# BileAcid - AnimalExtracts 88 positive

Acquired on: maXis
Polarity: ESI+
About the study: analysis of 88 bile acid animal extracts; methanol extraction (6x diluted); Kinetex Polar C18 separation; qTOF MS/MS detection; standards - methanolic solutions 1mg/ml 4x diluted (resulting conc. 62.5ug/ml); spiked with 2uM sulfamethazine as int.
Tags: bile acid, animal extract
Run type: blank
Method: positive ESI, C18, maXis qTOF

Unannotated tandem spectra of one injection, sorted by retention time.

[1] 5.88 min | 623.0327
strong (>30%): 540.0060 623.0321 477.9893 558.0168
medium (5-30%): 475.9943 455.9880 393.9699 413.9777 415.9732 331.9529 541.0085 289.9438 457.9828 351.9597
weak (<5%): 291.9390 353.9561 373.9633 287.9479 290.9270 559.0192 311.9469 333.9481 478.9850 349.9650 269.9367

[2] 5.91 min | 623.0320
strong (>30%): 540.0063 623.0320 477.9892 558.0165
medium (5-30%): 393.9700 475.9940 455.9890 413.9752 415.9720 331.9551 541.0112 457.9831 351.9614 289.9421
weak (<5%): 329.9592 333.9514 287.9450 478.9897 291.9385 395.9691 290.9278 416.9608 353.9540 274.9341 373.9625

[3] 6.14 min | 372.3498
strong (>30%): 283.2636
medium (5-30%): 284.2686 149.1391
weak (<5%): 310.8370

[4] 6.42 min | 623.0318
strong (>30%): 540.0057 623.0321 477.9893 558.0160
medium (5-30%): 475.9941 393.9707 455.9874 413.9762 541.0082 331.9533 415.9730 289.9426 351.9604 457.9808 478.9901
weak (<5%): 395.9635 287.9486 373.9648 333.9479 559.0195 291.9390 353.9525 329.9586 411.9835 352.9453 309.9503

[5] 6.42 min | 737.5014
strong (>30%): 737.5014
weak (<5%): 177.1126 619.3107 133.0818 184.0729 348.8220 412.2440 152.9793 113.1068 325.1683

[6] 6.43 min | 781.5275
strong (>30%): 781.5272
medium (5-30%): 184.0727
weak (<5%): 133.0876 177.1092 104.1109

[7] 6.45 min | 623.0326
strong (>30%): 623.0321 540.0060 477.9891 558.0164
medium (5-30%): 475.9936 455.9869 393.9709 415.9733 413.9759 331.9530 541.0072 351.9594 289.9432 457.9827 478.9851 353.9560
weak (<5%): 395.9687 290.9288 333.9505 287.9462 274.9340 291.9385

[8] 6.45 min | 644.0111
strong (>30%): 133.0859 459.2840 177.1125
medium (5-30%): 644.0077 221.1361 134.0893 561.3937 178.1160 265.1621 415.2599 562.3929 309.1951 283.1768 239.1495 175.0996 416.2510 97.0665 198.0819

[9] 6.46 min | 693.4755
strong (>30%): 693.4748
medium (5-30%): 184.0728
weak (<5%): 185.0759 581.0965 105.0008 503.2919 513.3226 136.1025 433.2733 540.0016 583.4339 171.1535 650.5140

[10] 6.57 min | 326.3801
strong (>30%): 326.3768
medium (5-30%): 186.2235 310.3091 131.9745 210.0766

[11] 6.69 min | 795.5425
strong (>30%): 795.5422
weak (<5%): 184.0742 133.0852 731.9338 540.0450 177.1135 545.9240 407.1072

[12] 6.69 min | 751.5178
strong (>30%): 751.5164
weak (<5%): 184.0750 133.0853 747.5637 383.1803 127.0919

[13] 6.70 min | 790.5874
strong (>30%): 133.0877 177.1141 184.0737
medium (5-30%): 591.3636 790.5913 265.1711 179.1159 592.3593 221.1383 547.3292 222.1370 593.3810 397.2576 157.9320 178.1199 135.0979

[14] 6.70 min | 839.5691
strong (>30%): 839.5737
medium (5-30%): 184.0742 133.0853 202.0392

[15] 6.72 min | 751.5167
strong (>30%): 751.5167
weak (<5%): 184.0741 133.0853

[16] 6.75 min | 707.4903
strong (>30%): 707.4920
medium (5-30%): 184.0736
weak (<5%): 185.0866 155.0703 225.1503 531.2543 183.0016 486.8250 316.9892

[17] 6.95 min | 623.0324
strong (>30%): 540.0059 623.0320 558.0161 477.9894
medium (5-30%): 393.9704 475.9928 455.9866 413.9772 415.9712 331.9547 541.0094 351.9601 289.9442 457.9816 478.9852
weak (<5%): 353.9558 333.9487 287.9467 291.9394 269.9382 391.9763 395.9657 559.0162 290.9264

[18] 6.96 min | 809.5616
strong (>30%): 809.5569 184.0728
weak (<5%): 185.0767 355.8575 117.0722

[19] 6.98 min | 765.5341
strong (>30%): 765.5324
medium (5-30%): 184.0733
weak (<5%): 178.1177 763.3434 299.1412

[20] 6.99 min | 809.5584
strong (>30%): 809.5566 184.0746
medium (5-30%): 806.4369 807.4208 361.3790
weak (<5%): 602.0215 191.0274 155.0876 634.2739

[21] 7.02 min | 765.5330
strong (>30%): 765.5366
medium (5-30%): 184.0775 374.2902
weak (<5%): 147.0531 203.0276 282.9565

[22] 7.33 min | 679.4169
strong (>30%): 679.4197
medium (5-30%): 184.0737
weak (<5%): 301.1746 676.6129 219.1795 323.1773 315.0876 388.2456

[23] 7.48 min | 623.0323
strong (>30%): 540.0061 623.0330 477.9903 558.0180
medium (5-30%): 475.9944 393.9714 455.9878 415.9743 541.0087 331.9536 413.9773 351.9594 457.9833 289.9434
weak (<5%): 478.9916 395.9654 290.9267 353.9554 333.9491 269.9378 391.9746 373.9649

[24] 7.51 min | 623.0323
strong (>30%): 540.0067 623.0323 477.9890 558.0168
medium (5-30%): 475.9939 393.9697 455.9884 413.9778 415.9721 331.9537 541.0082 351.9604 287.9469 457.9849 329.9589
weak (<5%): 395.9654 289.9442 290.9276 478.9861 353.9585 559.0177 269.9366 311.9472 373.9644 309.9516 125.9916 291.9406 333.9518

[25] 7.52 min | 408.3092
strong (>30%): 250.1774
medium (5-30%): 206.1490 184.0711 266.1694 178.1225 264.2628 221.1800 164.1076 206.1154 193.1356 136.0716 109.0488 265.2756 248.1619 267.1750 166.1136 123.0636 150.0898 165.1136

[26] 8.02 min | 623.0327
strong (>30%): 540.0068 623.0321 477.9898 558.0173
medium (5-30%): 475.9934 393.9713 455.9886 413.9772 415.9732 541.0099 331.9528 351.9599 457.9849 289.9438
weak (<5%): 269.9379 559.0195 353.9536 287.9482 291.9374 329.9587 373.9661 478.9872 333.9485 352.9424 290.9272 395.9651

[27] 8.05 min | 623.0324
strong (>30%): 623.0337 540.0068 558.0160 477.9896
medium (5-30%): 393.9709 475.9935 455.9875 331.9521 413.9774 541.0099 415.9729 478.9912 289.9437 351.9610 457.9850 287.9496
weak (<5%): 290.9285 395.9647 291.9423 352.9472 559.0242 269.9367 349.9629 125.9919

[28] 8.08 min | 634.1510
strong (>30%): 634.1506
medium (5-30%): 287.0069 299.0668 223.0642 359.0639 248.1308 227.0421 300.0581 361.0260 225.0602 355.0705 505.3240 289.0084 358.0878 399.2686 226.0520 557.3958 224.0631 535.0612 304.0235 356.0712

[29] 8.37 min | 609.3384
strong (>30%): 609.3400
medium (5-30%): 322.1619 276.1603 258.1534 235.1267 434.2888 280.1481 164.9223 220.0966
weak (<5%): 324.1743 435.2939 252.0957 117.0695 182.0891 607.4356 310.3132 203.0911

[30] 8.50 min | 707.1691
strong (>30%): 707.1678
medium (5-30%): 357.0677 184.0732 355.0683 361.0251 223.0633 356.0686 299.0589 359.0334 225.0412 360.0280 301.0571 286.0108 373.0984 224.0632 285.0090 430.0816
weak (<5%): 431.0818 303.0301 167.0560 287.0070 305.0196 300.0598 375.0897 169.0528 226.0452 227.0595 302.0501

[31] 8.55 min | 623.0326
strong (>30%): 623.0328 540.0060 477.9893 558.0163
medium (5-30%): 475.9942 393.9707 455.9867 415.9730 413.9769 541.0083 331.9542 289.9443 457.9836 353.9547 351.9611 478.9874
weak (<5%): 329.9583 287.9473 559.0208 269.9370 125.9912 395.9654 373.9661 333.9503

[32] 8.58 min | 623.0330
strong (>30%): 623.0325 540.0065 477.9894 558.0178
medium (5-30%): 475.9944 393.9704 455.9874 413.9765 415.9739 541.0089 331.9556 351.9609 289.9427 457.9831
weak (<5%): 329.9591 287.9491 353.9562 373.9646 478.9852 311.9506 125.9912 559.0186 395.9675 291.9402 333.9482 269.9360

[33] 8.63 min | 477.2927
strong (>30%): 253.0426 309.1042 365.1664
medium (5-30%): 147.1160 254.0465 310.1033 383.1746 327.1231 271.0527 193.0880
weak (<5%): 196.1768 366.1693 363.1851 167.1061 194.1015 247.1251 140.0660 148.1150 407.2079

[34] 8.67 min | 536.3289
strong (>30%): 282.2790 283.2841
medium (5-30%): 309.1051 365.1640 299.3105 253.0453 300.0703 254.2561 345.0891 177.1674 420.1592 251.0458 421.2262 117.0696
weak (<5%): 342.2284 319.8073

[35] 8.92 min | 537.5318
strong (>30%): 282.2809
medium (5-30%): 309.1050 281.2921 283.2787 299.3065
weak (<5%): 300.3095 401.0634 254.2490 101.0610 221.0416 297.2889 444.8165 355.0780 350.1653

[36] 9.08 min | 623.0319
strong (>30%): 540.0056 623.0316 477.9894 558.0175
medium (5-30%): 475.9932 393.9697 455.9866 413.9761 415.9741 331.9541 541.0093 351.9600 289.9425 395.9650
weak (<5%): 457.9822 353.9539 559.0174 269.9371 329.9584 333.9520 290.9258 373.9662 287.9478 391.9766 291.9383

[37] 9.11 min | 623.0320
strong (>30%): 540.0066 623.0317 477.9891 558.0156
medium (5-30%): 475.9935 393.9716 455.9871 415.9717 413.9762 331.9529 541.0088 351.9597 289.9434 353.9555
weak (<5%): 457.9829 291.9373 373.9625 290.9263 478.9878 395.9674 559.0208 287.9499

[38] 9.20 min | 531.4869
strong (>30%): 531.4828
weak (<5%): 236.1233 270.3233

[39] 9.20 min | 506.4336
strong (>30%): 282.2781 254.2479
medium (5-30%): 310.3093 226.2151 299.3044 271.2717 281.2954 253.2646 283.2833
weak (<5%): 105.0700 503.3891 225.2316

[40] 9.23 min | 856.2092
strong (>30%): 856.2143 355.0710 357.0713 361.0274 356.0687 359.0275 358.0676
medium (5-30%): 371.1042 362.0283 299.0595 225.0584 300.0654 373.0995 167.0557 431.0819 301.0579 303.0213 305.0201 374.1049 283.0458 239.0941 429.0900 287.0114 346.9758 224.0571 303.0560 432.0794 449.1148

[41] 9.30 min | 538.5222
strong (>30%): 264.2681 282.2816
medium (5-30%): 265.2717 252.2701 281.2944 283.2820 299.3057
weak (<5%): 266.2705 284.2906

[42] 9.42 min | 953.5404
strong (>30%): 563.2293 619.2880 675.3521 564.2271
medium (5-30%): 731.4111 620.2906 732.4148 676.3643 163.1111 149.0598 415.1759 729.2888 733.4252 164.1127 565.2333 471.2337 205.1253
weak (<5%): 621.2997 712.2948 823.4216 472.2381 711.2895 108.0543 566.2264 569.3273 730.2791 677.3557 288.1642

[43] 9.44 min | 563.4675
strong (>30%): 209.1164 237.1137 310.3115 282.2782
medium (5-30%): 265.1808 293.1785 210.1174 517.4657 163.1113 281.2958 191.1064 247.1670 299.3106 328.3416 238.1163 327.3334 219.1734 311.3127 181.1258 153.0530 546.4599 127.0734 309.3289 283.2828 201.0906 135.1130 545.4565 561.3118

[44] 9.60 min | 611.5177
strong (>30%): 611.5201 609.3383
medium (5-30%): 609.4919 591.5662
weak (<5%): 112.1188 608.3975 299.3135

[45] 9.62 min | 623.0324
strong (>30%): 540.0063 623.0321 477.9886 558.0175
medium (5-30%): 393.9696 475.9942 455.9872 415.9715 413.9760 331.9539 541.0073 351.9580 289.9455 457.9851 353.9569
weak (<5%): 290.9259 329.9588 478.9905 333.9490 287.9478 395.9664 349.9636 373.9627

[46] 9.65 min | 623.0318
strong (>30%): 540.0059 623.0320 477.9896 558.0164
medium (5-30%): 475.9936 393.9697 455.9877 413.9770 415.9727 331.9530 541.0099 351.9590 457.9822 289.9422 478.9893
weak (<5%): 287.9462 329.9570 353.9543 559.0215 395.9666 269.9376 373.9621 309.9517

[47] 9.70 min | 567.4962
strong (>30%): 567.4973 310.3085 282.2814
medium (5-30%): 299.3115 283.2773 311.3068 327.3410 281.2997 275.2006 309.3309 312.3188 107.0873 509.0015
weak (<5%): 565.5749 281.3445 341.1530

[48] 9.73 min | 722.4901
strong (>30%): 551.3278 607.3904 495.2654 663.4534 552.3302 608.3939
medium (5-30%): 685.4355 496.2679 664.4570 439.2040 553.3342 609.3970
weak (<5%): 665.4585 497.2701 440.2058

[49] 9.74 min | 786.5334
strong (>30%): 124.0873 551.3279 495.2664 607.3900
medium (5-30%): 663.4522 552.3303 608.3908 125.0829 496.2701 664.4578
weak (<5%): 439.2060 609.3957 665.4608

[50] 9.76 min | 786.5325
strong (>30%): 124.0871 551.3292 495.2667 607.3939
medium (5-30%): 663.4542 552.3314 125.0864 496.2720 608.3942 664.4550 439.2030
weak (<5%): 553.3412 609.4002 126.0668 123.0921 665.4798

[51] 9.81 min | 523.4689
strong (>30%): 523.4677
weak (<5%): 235.1698 295.1556 157.0416 321.1762 278.8600 209.0808
